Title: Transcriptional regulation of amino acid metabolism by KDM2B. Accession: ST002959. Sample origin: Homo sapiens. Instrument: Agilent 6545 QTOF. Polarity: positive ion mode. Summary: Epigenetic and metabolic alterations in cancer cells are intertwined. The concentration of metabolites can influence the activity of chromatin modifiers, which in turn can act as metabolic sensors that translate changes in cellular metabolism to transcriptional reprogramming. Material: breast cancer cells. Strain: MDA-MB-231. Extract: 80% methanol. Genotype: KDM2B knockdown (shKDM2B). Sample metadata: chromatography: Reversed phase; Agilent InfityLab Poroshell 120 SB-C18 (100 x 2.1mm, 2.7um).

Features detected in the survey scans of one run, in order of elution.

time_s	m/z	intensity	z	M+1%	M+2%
837	161.0593	2.3e5	-	-	-
839	214.2524	1.5e6	-	-	-
839	277.2000	1.2e6	1	14	-
839	523.9943	1.0e6	3	85	-
839	280.1874	4.0e5	-	-	-
839	322.2577	4.2e5	1	21	-
839	318.2265	1.9e5	-	-	-
840	533.3245	5.3e5	1	30	-
840	285.2057	4.1e5	-	-	-
840	217.1215	2.0e5	-	-	-
841	288.2890	4.9e5	-	-	-
841	312.1797	2.5e5	-	-	-
841	249.1477	2.2e5	-	-	-
841	169.1220	2.0e5	-	-	-
841	271.1899	2.7e5	-	-	-
841	246.2059	2.0e5	-	-	-
842	116.0706	5.3e5	-	-	-
842	433.3305	2.7e5	-	-	-
842	86.0605	1.9e5	-	-	-
842	183.1738	1.7e5	-	-	-
842	287.2680	1.7e5	-	-	-
843	117.1022	3.1e5	-	-	-
844	360.1797	6.5e5	1	22	-
844	150.0627	1.8e5	-	-	-
844	315.1220	1.3e6	1	21	-
845	350.2796	1.7e5	-	-	-
846	322.2371	2.8e5	-	-	-
846	273.2056	1.5e6	-	-	-
846	294.2056	9.0e5	1	22	-
846	245.1742	8.3e5	-	-	-
846	259.1897	7.5e5	-	-	-
846	221.1167	7.3e5	1	12	-
846	129.1272	5.2e5	-	-	-
846	277.1793	5.0e5	-	-	-
846	253.1790	3.6e5	-	-	-
846	267.1562	2.5e5	-	-	-
846	331.1192	1.9e5	-	-	-
847	285.2891	7.9e5	1	18	-
847	302.1957	2.7e5	-	-	-
847	283.2626	2.1e5	-	-	-
848	426.1322	7.2e5	1	25	-
848	271.2735	3.2e5	-	-	-
848	203.1422	2.3e5	-	-	-
848	270.2614	2.2e5	-	-	-
849	265.1789	4.8e5	1	18	-
849	304.1662	3.7e5	-	-	-
849	288.1950	2.1e5	-	-	-
850	287.1399	7.1e5	-	-	-
850	209.1532	5.2e5	-	-	-
850	280.1872	2.1e5	-	-	-
850	319.1662	1.8e5	-	-	-
851	303.2634	1.4e6	-	-	-
851	226.1795	1.3e6	-	-	-
851	199.1690	1.0e6	-	-	-
851	111.1170	5.5e5	-	-	-
851	177.0540	4.7e5	-	-	-
851	217.1792	4.3e5	-	-	-
851	186.2212	4.2e5	-	-	-
851	407.1120	1.4e6	1	22	4
851	296.1846	2.4e5	-	-	-
851	167.1063	1.7e5	-	-	-
852	301.2844	6.7e5	-	-	-
852	488.3007	2.4e5	-	-	-
852	490.2791	2.2e5	1	38	-
853	288.2891	9.1e5	1	15	-
853	476.2445	1.7e5	-	-	-
853	153.0908	1.9e5	-	-	-
855	270.3145	1.0e6	1	22	-
856	346.3094	4.0e5	1	23	-
856	123.0803	3.4e5	-	-	-
856	220.1454	2.7e5	-	-	-
857	309.0913	2.0e5	-	-	-
860	285.2055	2.4e5	-	-	-
860	237.1843	2.3e5	-	-	-
860	302.2316	2.2e5	-	-	-
860	104.0755	2.0e5	-	-	-
860	267.1948	2.0e5	-	-	-
861	322.1645	2.2e5	-	-	-
862	117.0911	2.7e5	-	-	-
862	223.1111	2.7e5	-	-	-
863	409.2807	7.0e5	1	20	-
863	392.2534	6.8e5	1	29	-
863	248.1851	1.9e5	-	-	-
864	260.1849	1.2e6	1	11	-
864	338.2322	3.7e5	1	21	-
864	151.1477	2.1e5	-	-	-
864	426.3199	1.7e5	-	-	-
864	287.2208	2.8e5	-	-	-
865	229.1430	2.5e5	-	-	-
867	225.1954	1.1e6	-	-	-
867	181.0377	7.2e5	-	-	-
867	302.1956	4.6e5	1	16	-
867	153.0908	1.7e5	-	-	-
867	169.0855	2.0e5	-	-	-
868	185.1531	5.2e5	-	-	-
868	254.2106	5.0e5	-	-	-
868	220.2054	3.8e5	-	-	-
868	167.1427	2.9e5	-	-	-
868	202.1799	2.8e5	-	-	-
868	117.0911	2.6e5	-	-	-
